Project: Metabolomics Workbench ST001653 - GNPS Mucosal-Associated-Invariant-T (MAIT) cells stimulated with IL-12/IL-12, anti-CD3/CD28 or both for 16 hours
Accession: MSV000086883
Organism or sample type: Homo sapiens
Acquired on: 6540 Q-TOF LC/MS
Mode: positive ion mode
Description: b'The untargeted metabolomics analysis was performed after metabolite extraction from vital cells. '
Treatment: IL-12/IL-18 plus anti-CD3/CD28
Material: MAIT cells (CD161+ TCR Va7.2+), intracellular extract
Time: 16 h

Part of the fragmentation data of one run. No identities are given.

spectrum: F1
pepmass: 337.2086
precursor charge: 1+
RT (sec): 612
307.113 / 25
303.909 / 6
289.851 / 23
284.320 / 28
280.200 / 43
279.207 / 25
240.056 / 36
235.140 / 32
234.287 / 7
234.139 / 68
224.763 / 19
213.878 / 32
212.214 / 6
212.162 / 100
200.984 / 26
184.093 / 33
154.007 / 36
142.949 / 30
123.116 / 45
97.099 / 96
84.999 / 7
84.959 / 88

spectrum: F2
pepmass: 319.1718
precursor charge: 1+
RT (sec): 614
319.171 / 100
304.919 / 12
282.883 / 7
273.062 / 15
249.165 / 1
241.190 / 2
241.148 / 9
238.985 / 16
205.958 / 1
202.105 / 9
173.117 / 1
173.095 / 1
173.046 / 18
168.137 / 4
165.884 / 2
165.847 / 12
145.059 / 1
145.023 / 10
114.948 / 1
112.013 / 1
111.962 / 15

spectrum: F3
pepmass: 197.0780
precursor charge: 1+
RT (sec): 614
167.071 / 51
161.974 / 24
160.969 / 7
157.987 / 8
152.079 / 8
141.132 / 2
141.068 / 36
140.953 / 73
138.961 / 53
120.952 / 15
117.027 / 3
116.972 / 72
113.962 / 20
102.947 / 77
98.960 / 6
97.010 / 5
96.960 / 100
96.084 / 4
96.063 / 21
84.967 / 6
84.955 / 14

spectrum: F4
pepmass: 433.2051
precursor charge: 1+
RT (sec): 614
433.201 / 100
431.079 / 2
375.177 / 22
374.879 / 11
351.806 / 1
351.184 / 1
332.811 / 12
306.190 / 32
283.966 / 5
264.960 / 8
257.242 / 2
240.881 / 10
206.183 / 10
161.849 / 3
142.947 / 7
104.119 / 2
80.094 / 1
78.040 / 2
70.102 / 2
70.065 / 37
60.056 / 10

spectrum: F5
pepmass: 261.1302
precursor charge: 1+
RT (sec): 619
261.128 / 100
217.127 / 1
217.072 / 19
214.177 / 8
198.138 / 3
198.091 / 30
190.092 / 1
190.028 / 20
177.155 / 2
176.083 / 2
174.972 / 3
174.932 / 29
137.041 / 7
112.131 / 4
112.110 / 18
97.098 / 7
87.040 / 22
84.983 / 1
84.958 / 29

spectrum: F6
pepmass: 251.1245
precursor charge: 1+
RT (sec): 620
251.123 / 100
234.153 / 4
234.089 / 58
232.902 / 10
221.184 / 7
213.069 / 12
180.872 / 32
175.856 / 26
135.126 / 2
135.080 / 48
133.043 / 17
130.955 / 49
125.104 / 3
104.105 / 39
99.077 / 5
99.042 / 74
95.093 / 4
95.048 / 50
93.974 / 30
84.963 / 5

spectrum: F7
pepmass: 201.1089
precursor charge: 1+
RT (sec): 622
162.873 / 9
161.865 / 41
135.936 / 4
135.903 / 19
123.146 / 2
123.116 / 22
108.043 / 20
103.093 / 52
102.109 / 15
102.089 / 78
88.965 / 55
85.117 / 6
85.064 / 100
70.058 / 11
62.060 / 67

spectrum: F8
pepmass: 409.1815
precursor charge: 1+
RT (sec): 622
409.184 / 100
393.149 / 3
391.183 / 23
379.239 / 2
368.937 / 8
293.925 / 1
293.905 / 1
293.852 / 9
265.001 / 7
263.728 / 1
244.139 / 3
234.196 / 5
233.281 / 2
233.265 / 3
233.196 / 1
233.068 / 4
220.110 / 13
215.965 / 2
215.919 / 17
202.108 / 10
87.051 / 16
82.944 / 6

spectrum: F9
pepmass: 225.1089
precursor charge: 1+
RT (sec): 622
167.790 / 4
167.038 / 5
157.972 / 23
149.012 / 4
148.965 / 67
138.184 / 12
128.106 / 40
125.926 / 4
124.978 / 5
124.919 / 100
123.019 / 6
122.970 / 65
121.033 / 18
112.959 / 14
87.960 / 27
84.959 / 68
74.931 / 79
60.078 / 8
60.043 / 78

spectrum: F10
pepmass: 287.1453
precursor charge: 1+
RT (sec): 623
287.145 / 100
253.042 / 4
233.909 / 1
231.859 / 4
228.116 / 4
222.914 / 13
216.170 / 9
204.886 / 2
199.039 / 8
185.234 / 1
179.150 / 3
177.174 / 4
145.046 / 5
142.998 / 11
140.978 / 2
116.929 / 6
114.036 / 10
112.987 / 3
102.089 / 16
86.058 / 7
71.076 / 7
68.063 / 1

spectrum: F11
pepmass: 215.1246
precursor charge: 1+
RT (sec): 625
215.124 / 100
200.961 / 1
200.921 / 6
179.991 / 1
179.069 / 3
174.965 / 4
157.084 / 4
140.917 / 7
138.967 / 7
127.036 / 2
84.957 / 2
83.049 / 9

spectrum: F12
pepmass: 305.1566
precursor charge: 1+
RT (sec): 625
305.156 / 100
271.771 / 1
271.737 / 8
263.125 / 6
259.807 / 6
228.119 / 4
220.883 / 2
190.964 / 2
179.791 / 2
175.064 / 3
172.103 / 4
134.041 / 1
131.046 / 8
123.115 / 1
121.955 / 8
102.089 / 11
99.076 / 1
99.043 / 12
94.062 / 6
84.967 / 1
84.958 / 4
68.895 / 1

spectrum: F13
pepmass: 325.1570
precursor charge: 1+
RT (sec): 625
325.159 / 95
310.171 / 14
307.153 / 55
296.115 / 10
296.082 / 18
290.986 / 7
281.086 / 30
269.979 / 10
238.884 / 35
224.106 / 27
221.881 / 100
202.107 / 46
190.987 / 8
190.946 / 81
178.983 / 50
164.873 / 31
158.094 / 22
140.986 / 34
133.083 / 56
123.137 / 9
123.117 / 35
67.052 / 65

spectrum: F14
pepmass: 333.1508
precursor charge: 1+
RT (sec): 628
333.151 / 100
322.683 / 7
286.911 / 12
276.201 / 14
249.204 / 8
246.864 / 9
198.146 / 8
168.097 / 11
149.940 / 17
99.040 / 10
97.971 / 4
97.939 / 47
86.067 / 5
83.045 / 31
69.066 / 42
61.036 / 3
61.009 / 31

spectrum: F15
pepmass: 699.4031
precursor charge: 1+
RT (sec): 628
699.402 / 100
647.940 / 4
639.202 / 2
637.736 / 5
629.797 / 3
618.359 / 2
599.377 / 2
591.513 / 2
555.014 / 2
524.193 / 2
503.892 / 1
499.295 / 4
491.798 / 4
485.279 / 7
343.172 / 2
289.865 / 3
285.188 / 8
284.186 / 9
258.131 / 3
216.121 / 13
202.103 / 5
90.976 / 3

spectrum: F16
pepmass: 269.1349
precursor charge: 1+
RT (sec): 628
269.135 / 44
252.184 / 8
250.910 / 21
237.106 / 44
217.912 / 5
217.880 / 46
198.068 / 6
193.027 / 8
192.970 / 100
183.086 / 63
182.936 / 42
181.050 / 9
154.084 / 19
142.958 / 31
132.985 / 35
125.053 / 18
119.117 / 4
119.068 / 60
67.055 / 63

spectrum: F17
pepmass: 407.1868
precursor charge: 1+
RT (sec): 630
407.186 / 100
395.885 / 3
390.876 / 8
367.874 / 16
354.851 / 10
349.420 / 7
349.181 / 10
338.146 / 3
321.115 / 27
317.902 / 5
316.917 / 8
313.862 / 3
299.065 / 7
277.091 / 5
259.883 / 8
259.113 / 22
248.057 / 3
189.041 / 12
174.098 / 2
174.080 / 6
161.138 / 5
80.947 / 20

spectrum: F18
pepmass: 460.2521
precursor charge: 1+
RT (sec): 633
460.254 / 100
445.259 / 19
429.905 / 21
393.746 / 25
353.089 / 12
343.185 / 16
334.835 / 22
327.030 / 11
323.085 / 14
318.953 / 15
298.196 / 30
278.819 / 16
275.866 / 13
246.133 / 76
239.013 / 15
216.124 / 84
190.077 / 31
166.037 / 14
145.048 / 19
123.117 / 24
101.022 / 21
87.043 / 44

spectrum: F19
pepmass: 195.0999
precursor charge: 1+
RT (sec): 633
178.060 / 34
155.082 / 22
132.044 / 27
132.010 / 20
130.027 / 9
113.017 / 38
110.039 / 4
110.030 / 8
109.982 / 100
109.955 / 69
96.973 / 29
93.068 / 25
74.969 / 3
74.928 / 68

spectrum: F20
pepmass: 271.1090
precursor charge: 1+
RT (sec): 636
242.144 / 6
239.123 / 28
234.932 / 19
234.860 / 6
225.987 / 50
212.945 / 49
202.102 / 38
197.075 / 45
194.088 / 30
189.094 / 23
155.073 / 25
155.036 / 7
154.999 / 96
111.080 / 36
99.108 / 6
99.042 / 73
85.111 / 5
85.103 / 5
85.065 / 100
84.996 / 5
81.982 / 6
81.950 / 64

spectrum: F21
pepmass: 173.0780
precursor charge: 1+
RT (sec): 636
149.038 / 17
128.938 / 15
112.991 / 100
107.008 / 49
102.938 / 39
101.975 / 3
97.004 / 2
96.960 / 90
90.902 / 42
86.993 / 5
86.952 / 94
86.057 / 23
83.929 / 57
71.093 / 2
71.048 / 69

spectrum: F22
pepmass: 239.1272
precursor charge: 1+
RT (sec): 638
199.966 / 12
187.982 / 7
179.120 / 31
165.022 / 75
159.016 / 8
158.971 / 100
147.076 / 25
125.983 / 37
86.095 / 23
84.986 / 4
84.959 / 45

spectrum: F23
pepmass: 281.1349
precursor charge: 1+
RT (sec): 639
281.133 / 100
265.140 / 33
241.072 / 10
225.103 / 7
222.890 / 23
197.025 / 7
196.989 / 42
181.925 / 23
177.063 / 26
162.074 / 5
156.030 / 27
143.094 / 47
137.954 / 19
134.887 / 23
133.086 / 28
118.058 / 11
115.038 / 18
115.004 / 23
95.083 / 8
89.059 / 79
86.095 / 38
62.059 / 33

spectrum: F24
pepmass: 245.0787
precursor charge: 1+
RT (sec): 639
213.135 / 10
213.108 / 81
174.986 / 19
121.152 / 7
121.129 / 11
121.100 / 99
111.146 / 13
95.048 / 35
84.081 / 100

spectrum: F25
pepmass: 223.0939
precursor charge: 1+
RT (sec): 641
182.051 / 1
181.990 / 28
170.981 / 23
162.185 / 8
153.913 / 16
141.935 / 20
112.972 / 3
97.945 / 11
97.008 / 2
96.960 / 54
96.935 / 38
93.973 / 14
85.007 / 3
84.960 / 100
81.068 / 6
74.961 / 3
74.932 / 46
73.101 / 2
73.065 / 31
67.052 / 24

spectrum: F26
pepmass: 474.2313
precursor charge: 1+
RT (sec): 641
474.232 / 34
431.033 / 8
391.758 / 6
383.746 / 8
362.865 / 6
343.172 / 10
321.966 / 10
276.918 / 6
260.316 / 7
260.107 / 7
244.113 / 22
216.124 / 100
189.165 / 11
187.058 / 13
176.091 / 7
145.015 / 15
118.877 / 6
115.038 / 12
96.921 / 20
84.080 / 23
81.068 / 13
76.024 / 15

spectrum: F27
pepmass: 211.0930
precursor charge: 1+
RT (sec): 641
171.881 / 4
152.978 / 13
140.000 / 65
122.965 / 2
119.084 / 38
107.084 / 43
99.094 / 3
99.060 / 19
99.041 / 100
85.047 / 10
84.960 / 45
70.073 / 75

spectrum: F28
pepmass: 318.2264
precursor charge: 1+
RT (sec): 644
318.230 / 3
302.148 / 2
259.168 / 7
254.884 / 8
253.105 / 8
234.100 / 4
229.900 / 8
201.134 / 4
200.133 / 9
199.938 / 2
199.900 / 2
199.249 / 1
199.212 / 2
199.132 / 100
181.123 / 5
150.969 / 3
135.078 / 14
109.099 / 8
109.066 / 13
82.073 / 7
67.055 / 13

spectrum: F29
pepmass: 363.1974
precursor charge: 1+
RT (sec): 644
363.199 / 100
346.248 / 12
336.111 / 11
318.862 / 11
306.855 / 25
305.083 / 25
304.116 / 10
283.101 / 9
246.972 / 16
240.882 / 11
218.980 / 6
212.091 / 9
179.034 / 33
158.960 / 37
158.117 / 12
147.066 / 12
129.140 / 4
127.995 / 7
123.113 / 52
122.866 / 8
81.068 / 32
62.995 / 6

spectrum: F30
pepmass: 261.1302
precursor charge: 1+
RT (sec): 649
261.130 / 100
246.124 / 4
228.029 / 1
227.961 / 16
185.773 / 1
178.050 / 7
167.957 / 1
167.915 / 11
156.887 / 6
147.939 / 3
147.918 / 12
145.120 / 2
145.086 / 3
145.053 / 31
134.842 / 1
85.009 / 1
84.959 / 28
67.094 / 1
67.053 / 21
